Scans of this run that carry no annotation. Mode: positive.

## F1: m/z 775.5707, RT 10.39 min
- weak (below 5%): 137.1043 309.2747 355.0730 713.4301
- medium (5-25%): 216.9236 218.9197 281.0509 714.4479 771.5734 773.5414 774.0450
- strong (25-60%): 772.5593 773.0453
- very strong (above 60% of base peak): 775.5698

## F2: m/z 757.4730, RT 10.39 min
- weak (below 5%): 701.5087 755.4506
- medium (5-25%): 699.4957
- very strong (above 60% of base peak): 757.4719

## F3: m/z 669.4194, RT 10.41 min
- weak (below 5%): 416.3139 667.6922
- medium (5-25%): 667.4504 667.7863
- very strong (above 60% of base peak): 669.4174

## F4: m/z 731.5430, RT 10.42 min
- weak (below 5%): 449.3008 699.4955 727.5536 728.7464 729.3820 729.4197
- medium (5-25%): 728.5532 729.5503
- very strong (above 60% of base peak): 731.5446

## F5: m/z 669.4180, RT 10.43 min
- strong (25-60%): 667.4535 667.7865
- very strong (above 60% of base peak): 669.4178

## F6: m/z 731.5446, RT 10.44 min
- weak (below 5%): 147.0817 216.9212 670.4172 727.5559 728.4694
- medium (5-25%): 729.4299 729.5064 729.5467
- strong (25-60%): 728.5510
- very strong (above 60% of base peak): 731.5430

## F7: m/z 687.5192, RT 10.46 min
- weak (below 5%): 216.9240 620.5342 625.3918 667.7919 684.5320 685.4013 685.5247
- medium (5-25%): 685.4429
- very strong (above 60% of base peak): 687.5168

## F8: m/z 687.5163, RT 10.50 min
- medium (5-25%): 449.2870 499.3704 519.2635 667.7887 685.3870 685.4360 685.5436
- strong (25-60%): 684.5291
- very strong (above 60% of base peak): 687.5175

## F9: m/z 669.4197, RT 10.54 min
- weak (below 5%): 499.3790 667.5192 667.7890 667.8475
- medium (5-25%): 667.4543
- very strong (above 60% of base peak): 669.4178

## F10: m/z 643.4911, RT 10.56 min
- medium (5-25%): 405.2574 607.4757 640.4337 640.4919 641.3721 641.5237
- very strong (above 60% of base peak): 643.4875

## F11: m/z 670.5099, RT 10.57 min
- weak (below 5%): 216.9245 380.2542 499.3727 500.3775 606.5553 668.4476
- medium (5-25%): 667.4609 667.7852 668.1215
- very strong (above 60% of base peak): 670.5087

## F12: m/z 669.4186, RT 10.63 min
- weak (below 5%): 216.9219 283.2682 667.4553 667.7974
- very strong (above 60% of base peak): 669.4194

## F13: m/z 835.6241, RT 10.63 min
- weak (below 5%): 208.8960 216.9225 557.2640 669.4135 757.4775
- very strong (above 60% of base peak): 835.6278

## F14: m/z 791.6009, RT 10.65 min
- weak (below 5%): 187.0388 216.9202 226.9545 278.2223 537.3401 713.4503 714.4539 788.5999 789.5921
- very strong (above 60% of base peak): 791.6008

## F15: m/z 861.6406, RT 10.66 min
- very strong (above 60% of base peak): 861.6431

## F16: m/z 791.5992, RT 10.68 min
- weak (below 5%): 64.9777 188.0408 216.9230 355.0655 537.3383 713.4476 788.6002 789.6183
- medium (5-25%): 187.0367
- very strong (above 60% of base peak): 791.6018

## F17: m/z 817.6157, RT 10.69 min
- weak (below 5%): 535.2713 536.2772 537.3469 757.4717 760.5463 761.5413 813.8815 814.5714 815.5760
- very strong (above 60% of base peak): 817.6168

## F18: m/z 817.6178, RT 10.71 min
- weak (below 5%): 80.9466 216.9266 535.2642 536.2792 537.3548 757.4670 760.5497 813.8828 814.5707 815.5727
- very strong (above 60% of base peak): 817.6174

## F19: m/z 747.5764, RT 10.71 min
- weak (below 5%): 216.9247 493.3122 669.4272 744.0021
- very strong (above 60% of base peak): 747.5734

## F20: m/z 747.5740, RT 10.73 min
- weak (below 5%): 216.9231 493.3136 494.3201 669.4152 745.6132
- very strong (above 60% of base peak): 747.5757

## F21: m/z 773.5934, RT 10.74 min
- weak (below 5%): 80.9495 216.9236 226.9544 355.0732 493.3169 702.5068 713.4451 771.8989
- very strong (above 60% of base peak): 773.5900

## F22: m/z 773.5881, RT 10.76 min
- weak (below 5%): 226.9532 493.3098 494.3056 639.4949 676.4769 702.5165 703.5216 713.4396 735.4431
- very strong (above 60% of base peak): 773.5906

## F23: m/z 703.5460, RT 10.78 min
- weak (below 5%): 121.0673 281.0501 299.0616 359.0244 419.2582 450.2928 625.3873 686.4520
- medium (5-25%): 449.2892 701.5087
- very strong (above 60% of base peak): 703.5480

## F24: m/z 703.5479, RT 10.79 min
- weak (below 5%): 216.9260 223.0641 277.2162 327.2107 355.0694 356.0691 359.0358 380.2509 410.7755 419.2505 449.2894 450.2974 451.2946 467.3102 701.6659
- medium (5-25%): 701.5089
- very strong (above 60% of base peak): 703.5485

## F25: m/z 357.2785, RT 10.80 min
- strong (25-60%): 91.0514 145.0983 175.1113 189.1640 355.2760
- very strong (above 60% of base peak): 107.0835 109.1008 121.1019 133.1014 135.1216 147.1163 149.1311 160.1273 201.1635 211.1543 247.1740 275.1992

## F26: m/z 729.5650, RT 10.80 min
- weak (below 5%): 226.9504 419.2649 449.2845 669.4229 670.4190 675.4935 676.4902 685.4341 686.4482 705.7960 706.1539 706.4874
- very strong (above 60% of base peak): 729.5646

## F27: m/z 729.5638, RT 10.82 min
- weak (below 5%): 277.2133 419.2543 449.2895 450.3006 669.4369 676.4945 686.4414 706.4684 706.8094 727.4741 727.5386
- medium (5-25%): 675.4946 685.4373
- very strong (above 60% of base peak): 729.5649

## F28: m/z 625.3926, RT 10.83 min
- weak (below 5%): 393.9716 558.0187
- medium (5-25%): 477.9930 540.0076 623.0319
- very strong (above 60% of base peak): 622.0288 625.3917

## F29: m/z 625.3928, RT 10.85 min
- weak (below 5%): 477.9895
- medium (5-25%): 540.0058 623.0332
- very strong (above 60% of base peak): 622.0289 625.3932

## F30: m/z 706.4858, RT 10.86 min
- weak (below 5%): 447.2977 496.8438 552.3297 608.4019 621.4067 625.3863 664.4535 669.4665 687.4890
- medium (5-25%): 495.2692 551.3261 607.3864 663.4490 703.5505 704.5548
- very strong (above 60% of base peak): 706.4856

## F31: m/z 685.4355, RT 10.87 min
- weak (below 5%): 685.5369
- very strong (above 60% of base peak): 685.4355

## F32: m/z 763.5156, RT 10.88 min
- weak (below 5%): 706.1440
- medium (5-25%): 701.5135 702.5074 760.5753 761.5914
- very strong (above 60% of base peak): 101.0710

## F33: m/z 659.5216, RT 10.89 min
- weak (below 5%): 158.9644 216.9232 383.1408 440.2049 607.3296 608.3992
- medium (5-25%): 405.2605 439.2027 496.2686 552.3311 607.3929
- strong (25-60%): 495.2683 551.3305
- very strong (above 60% of base peak): 659.5227

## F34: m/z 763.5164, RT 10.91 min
- weak (below 5%): 216.9224 706.8116 761.4666
- medium (5-25%): 102.0726 226.9502 419.2421 701.5096 702.5164 703.5280 706.1457 706.4838 707.1458 760.4766 761.5815
- very strong (above 60% of base peak): 101.0705

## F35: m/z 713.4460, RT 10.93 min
- weak (below 5%): 311.2922
- very strong (above 60% of base peak): 713.4442

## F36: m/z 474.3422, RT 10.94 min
- weak (below 5%): 80.9481 158.9654 209.0508 471.3274 472.3431
- medium (5-25%): 208.0420
- very strong (above 60% of base peak): 474.3403

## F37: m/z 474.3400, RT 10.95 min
- weak (below 5%): 90.9754 210.0542 471.3295
- medium (5-25%): 208.0429 209.0498
- very strong (above 60% of base peak): 474.3418

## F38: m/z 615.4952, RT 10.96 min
- weak (below 5%): 90.9746 133.0887 216.9214 362.2408 363.2453
- medium (5-25%): 361.2366
- very strong (above 60% of base peak): 615.4976

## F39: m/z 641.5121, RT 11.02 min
- weak (below 5%): 216.9228 581.3536
- medium (5-25%): 226.9472 361.2360
- very strong (above 60% of base peak): 641.5111

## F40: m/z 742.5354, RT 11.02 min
- weak (below 5%): 132.9900 216.9200 616.5005 617.5130 702.5212 703.5219
- medium (5-25%): 226.9502 460.2826 461.2784 701.5122
- very strong (above 60% of base peak): 742.5352

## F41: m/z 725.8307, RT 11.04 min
- weak (below 5%): 157.1034 216.9222 438.2856 670.6078
- medium (5-25%): 226.9524 621.4296 669.4211 687.4457
- strong (25-60%): 685.4431 686.4391
- very strong (above 60% of base peak): 725.8272

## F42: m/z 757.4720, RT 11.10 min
- weak (below 5%): 226.9498 689.4885 701.5226
- very strong (above 60% of base peak): 757.4715

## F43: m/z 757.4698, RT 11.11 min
- weak (below 5%): 216.9237 226.9530 641.5136 687.5313
- very strong (above 60% of base peak): 757.4724

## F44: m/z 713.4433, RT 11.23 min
- weak (below 5%): 218.9189 577.4841 709.7514 709.9856 710.0739
- very strong (above 60% of base peak): 713.4433

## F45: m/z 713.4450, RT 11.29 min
- weak (below 5%): 226.9501 710.4808
- very strong (above 60% of base peak): 713.4427

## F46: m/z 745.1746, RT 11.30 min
- weak (below 5%): 496.3203 669.4128 679.4526 743.2518
- medium (5-25%): 216.9238
- very strong (above 60% of base peak): 745.1790

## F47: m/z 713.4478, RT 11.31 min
- weak (below 5%): 158.9650 216.9222 559.5201 560.5138 710.4698
- very strong (above 60% of base peak): 713.4442

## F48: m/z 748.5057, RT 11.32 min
- weak (below 5%): 216.9270 745.4258
- medium (5-25%): 669.4146 670.4366 683.5015 746.1846 746.5142 748.5142
- strong (25-60%): 744.8420 745.8451
- very strong (above 60% of base peak): 745.1746 745.5117

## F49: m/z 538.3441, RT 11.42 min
- medium (5-25%): 281.2943 283.2841 299.3054
- very strong (above 60% of base peak): 282.2794 538.3439

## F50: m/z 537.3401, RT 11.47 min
- weak (below 5%): 281.2952 284.2878
- medium (5-25%): 283.2838 299.3088
- strong (25-60%): 282.2795
- very strong (above 60% of base peak): 537.3404

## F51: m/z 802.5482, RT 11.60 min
- weak (below 5%): 277.2126 625.3895 669.4189 713.4489 757.4745
- very strong (above 60% of base peak): 802.5472

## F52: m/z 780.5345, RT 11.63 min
- weak (below 5%): 226.9485 234.1904 277.2199 529.0201 581.3579 625.4200 643.5239 669.4070 779.0262
- medium (5-25%): 713.4461
- very strong (above 60% of base peak): 780.5349

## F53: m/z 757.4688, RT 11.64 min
- weak (below 5%): 389.2397 467.3044 525.3379
- very strong (above 60% of base peak): 757.4701

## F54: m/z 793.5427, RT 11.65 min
- weak (below 5%): 226.9533 277.2164 407.2015 669.4299 714.4450 764.1854 764.8612 765.1946 791.5662
- medium (5-25%): 713.4523 764.5281
- very strong (above 60% of base peak): 793.5429

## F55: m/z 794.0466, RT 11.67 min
- weak (below 5%): 233.1935 277.2128 581.3660 625.3950 626.4039 643.5320 669.4119 714.4478 757.4675 758.5177 759.0202 759.5424 764.1802 764.5328 764.8523 765.1838
- medium (5-25%): 713.4427
- very strong (above 60% of base peak): 794.0431

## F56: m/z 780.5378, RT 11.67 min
- weak (below 5%): 669.4113 768.7671
- medium (5-25%): 644.5261 713.4410
- strong (25-60%): 643.5251
- very strong (above 60% of base peak): 780.5338

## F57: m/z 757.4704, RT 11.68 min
- weak (below 5%): 319.2316 407.2073 409.2681 467.7993 496.3200 643.5326 669.4175 670.4218 737.5026 754.9992
- medium (5-25%): 625.3939
- very strong (above 60% of base peak): 757.4724

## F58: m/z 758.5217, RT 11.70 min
- weak (below 5%): 233.1919 380.2577 438.2902 438.7897 467.3167 625.3996 669.4148 713.4433 755.0013 755.4493 756.5435 757.0193
- very strong (above 60% of base peak): 758.5197

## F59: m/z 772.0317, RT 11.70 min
- weak (below 5%): 581.3682 582.3547 625.3904 644.5301 645.5423 669.4184 713.4393 768.7657 769.0357 769.5096
- medium (5-25%): 643.5289
- very strong (above 60% of base peak): 772.0312

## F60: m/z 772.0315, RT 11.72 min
- weak (below 5%): 233.1903 277.2193 582.3663 625.3930 626.3998 644.5231 669.4090 669.4490 713.4465 737.0131 769.0329
- medium (5-25%): 643.5281
- very strong (above 60% of base peak): 772.0310

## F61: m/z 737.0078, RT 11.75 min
- weak (below 5%): 226.9492 233.1922 581.3665 582.3693 625.3901 670.4271 713.4385 714.4345 735.4772
- medium (5-25%): 669.4120
- very strong (above 60% of base peak): 737.0116

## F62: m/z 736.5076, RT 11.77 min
- weak (below 5%): 226.9505 277.2151 363.1786 407.1995 537.3462 713.4485
- medium (5-25%): 669.4203 670.4152
- very strong (above 60% of base peak): 736.5099

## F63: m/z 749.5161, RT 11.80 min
- weak (below 5%): 226.9509 233.1917 277.2188 451.2399 537.3337 581.3821 582.3657 625.3878 626.3909 669.4162 670.4239 713.4443 714.4449 714.4880 745.5464 746.2667 747.0306
- very strong (above 60% of base peak): 749.5184

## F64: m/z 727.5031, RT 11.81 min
- weak (below 5%): 158.9660 226.9490 277.2142 670.4253 725.4427
- medium (5-25%): 669.4080 685.4329 686.4504
- very strong (above 60% of base peak): 727.5038

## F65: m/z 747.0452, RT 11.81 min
- medium (5-25%): 233.1843 317.2126 362.9251 460.2785 537.3403 581.3644 625.3996 713.4449 714.4401 714.4958 715.0029 715.5051 743.7516
- strong (25-60%): 277.2174 669.4138
- very strong (above 60% of base peak): 744.5492

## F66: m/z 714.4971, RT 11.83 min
- weak (below 5%): 133.0870 233.1919 277.2155 407.2008 537.3389 581.3763 625.3690 626.4034 669.4156 711.1496
- very strong (above 60% of base peak): 714.4949

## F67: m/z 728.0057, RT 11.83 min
- weak (below 5%): 158.9723 537.3413 581.3630 669.4171 686.4318 724.9984
- medium (5-25%): 625.3913 685.4396
- very strong (above 60% of base peak): 728.0057

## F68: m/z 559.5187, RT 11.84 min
- medium (5-25%): 158.9637
- very strong (above 60% of base peak): 559.5174

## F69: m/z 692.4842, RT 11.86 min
- weak (below 5%): 216.9186 233.1881 464.3569 537.3356 582.3629 626.4025
- medium (5-25%): 581.3781 625.3899
- very strong (above 60% of base peak): 692.4811

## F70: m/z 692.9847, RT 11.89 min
- weak (below 5%): 158.9669 226.9517 277.2161 463.3573 493.3214 537.3278 581.3674 582.3714 626.3978 627.4023 670.4177
- medium (5-25%): 625.3928
- very strong (above 60% of base peak): 692.9853

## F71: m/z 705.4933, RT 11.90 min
- weak (below 5%): 226.9484 277.2172 355.0759 493.3136
- medium (5-25%): 233.1932 537.3378 581.3643 625.3882
- very strong (above 60% of base peak): 705.4922

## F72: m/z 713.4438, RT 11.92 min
- weak (below 5%): 158.9630 709.9811 710.2375
- very strong (above 60% of base peak): 713.4462

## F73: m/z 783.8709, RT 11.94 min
- weak (below 5%): 158.9632 226.9523 409.2614 714.4340 781.1933
- medium (5-25%): 187.0375 713.4432
- very strong (above 60% of base peak): 783.8688

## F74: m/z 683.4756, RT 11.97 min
- weak (below 5%): 158.9632 625.4033 626.3828
- very strong (above 60% of base peak): 683.4767

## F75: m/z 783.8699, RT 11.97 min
- weak (below 5%): 80.9482 226.9498
- medium (5-25%): 187.0342 216.9245
- very strong (above 60% of base peak): 783.8715

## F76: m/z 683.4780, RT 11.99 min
- weak (below 5%): 226.9478 284.8087 537.3518 538.3271
- medium (5-25%): 493.3231
- very strong (above 60% of base peak): 683.4794

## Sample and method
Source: Homo sapiens
MS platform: maXis
Preparation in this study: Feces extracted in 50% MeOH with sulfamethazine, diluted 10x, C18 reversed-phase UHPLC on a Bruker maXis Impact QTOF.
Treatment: with buffer
Extract: 50% methanol
Material: feces
Clinical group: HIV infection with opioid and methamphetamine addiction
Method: C18 RP-UHPLC, Bruker maXis Impact
Study: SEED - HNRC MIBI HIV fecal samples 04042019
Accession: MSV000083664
